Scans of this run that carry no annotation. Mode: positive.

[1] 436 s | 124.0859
84.0533 5
97.0748 7
124.0853 100

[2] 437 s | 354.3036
79.0505 3
83.0854 3
84.0930 3
90.0543 100
91.0565 7
93.0702 4
95.0820 7
98.9840 3
247.2408 4
265.2664 3
313.2885 3
331.3020 24
338.3349 6
354.3005 36

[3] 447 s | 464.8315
89.0602 100
133.0866 90
144.0778 24
155.0979 23
166.0916 40
177.1130 39
188.1033 33
221.1372 18
232.1286 37
254.1395 21
351.1992 66
351.7057 33
456.3194 70
464.8322 24

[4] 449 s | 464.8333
85.1010 64
89.0592 93
133.0829 45
177.1120 98
210.1154 60
232.1315 100
254.1353 55
340.2077 73
351.1980 87
351.7190 41
427.3585 51
449.3740 71
456.3171 65
456.8167 58

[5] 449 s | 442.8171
109.1055 71
124.0813 59
131.0680 54
133.0840 75
144.0753 70
155.1815 61
202.1422 52
210.1146 96
285.1575 75
287.1693 57
383.3708 59
384.3704 55
440.3366 100
441.3084 55

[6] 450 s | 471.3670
111.1109 7
117.0888 5
130.0658 8
159.0964 5
188.0707 14
189.0695 5
289.1610 6
304.1469 5
309.2518 5
322.2888 5
401.7712 4
468.3163 12
469.3000 5
471.3629 100

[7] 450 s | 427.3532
85.0272 100
130.0751 38
133.0814 34
135.0751 36
164.0823 36
165.0920 74
177.1115 34
197.2296 53
208.1439 48
324.3362 51
325.3298 49
361.3735 58
380.3777 55
425.3542 34

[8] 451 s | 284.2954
89.0600 7
109.1003 10
133.0846 7
190.8693 8
199.1355 9
203.0901 6
224.1379 7
226.2479 6
231.0702 9
260.8869 6
284.2916 100

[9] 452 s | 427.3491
85.0158 23
85.0269 31
114.0901 29
137.0950 24
163.0778 27
165.0901 100
241.1945 32
290.0474 30
310.0185 23
310.3083 31
324.3275 38
354.3468 25
375.4572 25
425.2874 91

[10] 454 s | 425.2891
98.9848 8
153.1270 6
155.0097 10
173.1526 7
177.0176 5
182.0245 5
196.1261 5
207.1751 10
264.8733 7
290.1103 5
291.2966 5
338.2840 5
423.3978 15
425.2849 100

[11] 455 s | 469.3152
86.0960 4
155.0134 4
169.1063 4
174.0853 4
280.2661 4
324.3337 5
330.2460 4
427.2498 4
448.3131 4
451.3190 4
466.2921 7
466.5464 4
467.2997 5
469.3149 100

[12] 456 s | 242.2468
85.0995 7
97.1020 4
111.1187 4
170.1528 5
224.2393 10
240.2627 3
242.2490 100

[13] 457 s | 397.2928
143.0890 5
168.9949 4
173.1320 4
236.0233 5
241.1988 3
264.2689 4
265.2740 3
271.2194 4
282.2777 3
287.2368 3
365.3214 3
395.2829 3
395.3578 5
397.2920 100

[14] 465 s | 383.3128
109.1052 2
111.1176 1
198.1861 2
200.2399 2
213.2040 2
307.2175 2
321.3108 2
338.3437 19
339.3392 2
364.3306 2
366.3683 2
381.3002 2
381.3701 2
383.3148 100

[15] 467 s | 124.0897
83.0592 7
84.0447 3
107.0647 6
124.0861 100

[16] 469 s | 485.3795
84.0868 8
89.0573 7
109.1021 7
139.1471 6
184.8887 6
199.1218 7
214.1524 10
244.2273 6
265.1180 6
331.3365 7
405.2845 8
425.4043 7
483.3680 7
485.3823 100

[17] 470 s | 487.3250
81.0305 8
89.0573 7
188.1050 7
211.1346 6
232.1408 10
241.0990 6
304.2078 5
351.1975 5
403.9315 6
476.8500 6
484.3969 7
485.2797 7
485.3786 100
487.3253 55

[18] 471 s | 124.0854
123.0386 1
123.0903 17
123.9634 2
124.0364 3
124.0862 100

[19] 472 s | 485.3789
81.0661 9
89.0597 7
97.0984 12
146.1027 14
156.0185 7
184.0728 7
218.1039 7
232.1297 9
234.1828 7
283.1811 8
307.2040 10
332.3376 10
377.3983 7
485.3791 100

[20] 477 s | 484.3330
81.0312 16
85.1062 18
117.0906 22
166.0878 15
169.0225 15
210.1182 16
213.1669 19
272.7015 22
311.2969 100
312.2892 16
377.2033 14
481.2497 15
481.3704 14
481.7798 16

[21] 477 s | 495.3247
89.0562 6
155.0094 11
177.1137 7
219.1180 5
221.1426 15
238.1393 8
264.2684 5
265.2690 6
311.2922 43
312.3106 14
377.2148 6
492.3628 23
493.3787 15
495.3208 100

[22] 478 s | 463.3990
89.0605 60
98.9842 31
133.0848 77
141.1629 21
155.0130 38
155.1813 18
177.1103 48
188.1129 26
239.1498 43
262.2509 27
279.1989 16
312.2929 17
461.4035 19
463.4023 100

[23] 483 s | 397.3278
76.0396 5
155.0075 5
184.0665 4
226.1243 6
228.8793 3
265.2523 4
269.2338 5
284.8128 5
299.2957 3
305.2332 4
327.6955 5
377.3514 5
397.3257 100

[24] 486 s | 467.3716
86.0950 3
89.0585 3
212.2340 3
229.0590 4
264.2718 3
278.3237 4
289.2824 3
310.2385 3
420.4567 6
428.3963 3
440.8527 3
465.3830 3
465.4424 11
467.3705 100

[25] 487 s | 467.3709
97.0581 8
98.9849 13
121.1057 7
157.1199 7
284.1776 6
285.0224 8
381.2651 9
408.2960 9
419.4529 8
424.1919 9
447.4072 7
464.4277 9
465.4400 14
467.3706 100

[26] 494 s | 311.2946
85.1001 4
86.1064 2
95.0883 3
99.1132 2
109.1014 2
125.0566 2
145.9847 2
151.1506 3
161.0935 2
201.1655 2
270.2846 2
309.0958 2
309.3211 2
311.2960 100

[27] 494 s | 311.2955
85.0643 4
95.0846 5
97.1019 4
113.0706 5
123.1170 3
125.0199 4
127.0732 5
170.0780 5
269.2986 4
270.2743 9
271.2637 5
302.2486 3
309.1268 4
311.2959 100

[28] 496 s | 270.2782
85.0993 3
98.0983 3
109.1064 3
151.0870 3
153.8948 2
156.1378 3
170.1548 3
186.1002 3
211.1747 2
212.1089 3
228.0822 3
270.2808 100

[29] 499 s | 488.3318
89.0583 16
107.0693 8
155.0987 9
175.1281 20
177.1158 16
199.1220 11
208.0339 8
337.1973 8
351.7013 12
377.2183 10
478.3434 9
485.1993 8
485.3722 14
488.3304 100

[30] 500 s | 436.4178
98.9843 100
117.0001 5
155.0087 5
191.1768 3
201.1756 3
214.0056 3
214.9875 4
215.1447 3
236.2373 4
264.2645 11
267.1877 3
401.3983 4
417.3845 4
434.4159 3

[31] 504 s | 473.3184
98.9836 4
173.0323 3
249.0670 41
250.0673 8
305.1296 49
306.1332 11
361.1918 100
362.1974 18
363.1970 3
417.2554 58
418.2583 13
471.3258 5
473.3196 64

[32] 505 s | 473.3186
98.9809 3
127.1126 3
249.0670 27
250.0723 8
271.1075 2
305.1308 39
306.1276 14
361.1938 100
362.1013 2
362.2004 16
417.2561 48
418.2611 7
471.3279 17
473.3206 68

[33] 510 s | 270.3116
85.0983 84
86.1015 74
88.1064 87
172.0782 68
226.2136 87
230.2221 61
232.8503 58
268.2685 100

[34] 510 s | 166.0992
83.0616 5
124.0625 6
124.0859 62
125.0823 6
126.0938 9
166.0974 100

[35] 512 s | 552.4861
89.0578 38
117.0904 22
177.1107 34
239.1512 21
250.1790 22
255.1924 14
264.1971 18
283.1410 14
308.2324 13
311.2973 12
535.4635 100
536.4768 19
550.6318 55
552.4900 80

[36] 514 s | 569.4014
87.0398 8
92.0629 7
117.0526 8
135.0942 8
184.0711 8
200.1432 10
204.1581 8
287.2555 7
566.0398 9
566.4172 26
566.4573 9
567.3808 9
567.4470 10
569.4064 100

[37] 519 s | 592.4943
86.0596 22
115.1128 18
117.0894 17
176.1398 16
184.0744 26
310.3097 50
567.2126 17
588.9116 17
589.4158 37
589.9216 34
590.0541 36
590.3949 60
590.4536 27
592.4922 100

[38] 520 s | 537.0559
117.0905 100
137.1090 15
146.1068 18
175.1302 22
233.1740 36
244.1730 19
264.2702 36
269.7123 14
282.2769 53
291.2137 15
299.3050 28
340.3303 14
350.2735 19
448.3017 16

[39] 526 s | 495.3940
85.1017 3
98.9833 100
116.9931 5
236.2355 3
264.2675 8
267.1710 15
268.1747 3
435.3605 16
436.3636 4
457.3405 5
476.4491 6
477.4452 5
493.5401 2

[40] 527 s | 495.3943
98.9833 100
116.9930 5
264.2689 15
265.2745 3
267.1721 15
268.1747 2
282.2856 3
435.3602 18
436.3618 5
457.3435 9
476.4440 9
477.4419 2

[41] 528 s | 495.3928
98.9831 100
116.9945 5
264.2666 4
267.1721 15
435.3604 20
436.3655 5
457.3352 7
476.4511 2

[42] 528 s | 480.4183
87.0421 3
98.9832 100
100.9870 4
104.0270 3
111.1211 4
116.9933 6
264.2655 6
265.2775 3
267.1761 14
268.1756 9
435.3541 8
436.3591 19
446.4421 4
464.4415 7

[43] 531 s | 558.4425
87.0443 4
98.9852 5
99.0798 4
117.0905 10
123.0926 8
124.0866 100
125.0874 13
126.0650 12
165.0917 11
175.1315 6
186.1242 7
233.1781 4
244.1668 4
294.2471 4

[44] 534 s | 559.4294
81.0295 7
98.9843 6
108.0833 4
117.0918 9
123.0900 21
124.0868 100
125.0870 18
126.0361 3
126.0678 10
165.0887 21
233.1758 6
244.1642 4
556.4326 8
557.4217 4

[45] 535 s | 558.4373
82.0664 4
123.0894 15
124.0411 4
124.0861 100
125.0871 14
128.0707 4
130.0833 3
154.1082 3
165.0951 9
175.1325 3
244.1629 4
353.0553 3
555.4307 4
556.4354 9

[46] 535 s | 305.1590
91.0547 7
125.0353 8
212.2334 8
259.1205 8
295.0343 4
303.0983 5
303.1461 8
305.1562 100

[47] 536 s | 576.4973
98.9845 31
117.0890 15
140.0816 14
175.1320 21
186.1241 11
210.8844 13
244.1617 11
253.0413 12
487.3120 16
493.3149 14
573.3901 14
574.4045 49
574.9158 48
576.4955 100

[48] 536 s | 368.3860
166.1552 39
177.0014 85
183.1847 44
245.2269 34
256.2663 46
259.9269 39
268.2431 37
323.2335 44
324.3324 39
325.3217 49
349.3259 54
359.7661 41
366.3440 53
366.3724 100

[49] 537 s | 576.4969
89.0611 6
98.9836 6
117.0885 10
177.1009 5
186.1251 6
215.1459 5
229.9345 5
389.2483 5
435.3549 6
573.3607 5
573.4244 5
574.4060 31
574.9044 7
576.4957 100

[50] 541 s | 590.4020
104.1059 9
117.0901 7
154.1201 8
170.1502 7
175.1310 13
232.0012 8
234.1830 10
273.1904 14
310.3071 17
581.4485 8
587.5082 8
587.5477 8
588.5524 11
590.4025 100

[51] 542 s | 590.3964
117.0937 20
222.0859 7
257.1786 6
273.1892 8
310.3142 7
349.2603 7
487.3224 8
517.3999 7
524.3513 7
587.4075 12
588.3947 7
588.5776 9
588.7578 9
590.3977 100

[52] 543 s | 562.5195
98.9843 16
124.0867 100
125.0732 22
126.0640 40
280.2628 24
281.2930 18
282.2794 36
310.3052 48
324.2899 29
545.5121 26
559.3797 30
559.8708 18
560.3813 37
562.5229 88

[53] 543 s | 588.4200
81.0296 26
117.0902 96
151.0891 23
155.1077 23
175.1309 35
302.2169 28
352.9322 26
438.7692 28
507.3476 44
541.3300 38
583.9741 28
585.4837 100
586.0468 30
588.4240 39

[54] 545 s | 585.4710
151.0891 11
186.1237 18
215.1465 14
247.7749 13
248.1788 13
264.2701 15
267.1863 13
282.2772 14
491.7445 13
496.9215 13
582.8768 15
583.3511 14
583.3965 13
585.4715 100

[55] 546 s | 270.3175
86.0951 4
125.0804 4
156.0100 6
169.1929 4
187.1502 4
197.1402 5
214.1026 4
230.1367 3
230.2550 4
270.3147 100

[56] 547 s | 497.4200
98.9837 100
116.9966 5
264.2673 3
267.1711 16
268.1758 7
435.3599 23
436.3575 4
457.3409 17
458.3493 10
478.4651 9
494.4123 4
494.5572 8
495.5647 4
497.4172 15

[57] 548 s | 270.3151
85.1005 9
138.0744 12
139.1471 8
149.0686 5
152.8561 5
184.1307 5
236.1617 3
252.2023 7
270.3183 100

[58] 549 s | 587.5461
117.0904 22
146.1090 9
152.0822 15
171.1206 9
175.1322 25
184.0510 9
233.1702 9
236.2351 12
247.8394 9
262.1927 8
362.2758 8
428.3072 11
585.4306 19
587.5492 100

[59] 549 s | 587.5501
99.0786 9
108.9079 8
117.0903 46
123.0476 7
135.1040 7
149.0768 8
151.0719 8
153.0988 10
175.1326 27
249.2058 8
529.2859 8
583.9001 10
585.4811 10
587.5522 100

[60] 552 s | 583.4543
98.9829 4
117.0944 3
151.1051 4
238.2625 3
280.2650 3
282.2831 7
286.2786 4
343.2891 3
349.1077 4
479.3178 4
581.3232 5
581.4142 17
581.9221 6
583.4541 100

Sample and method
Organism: Homo sapiens
Mass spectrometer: maXis
Study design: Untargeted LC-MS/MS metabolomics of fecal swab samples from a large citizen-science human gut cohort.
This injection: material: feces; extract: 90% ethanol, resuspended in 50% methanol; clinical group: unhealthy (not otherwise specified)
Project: AmericanGut3K dataset
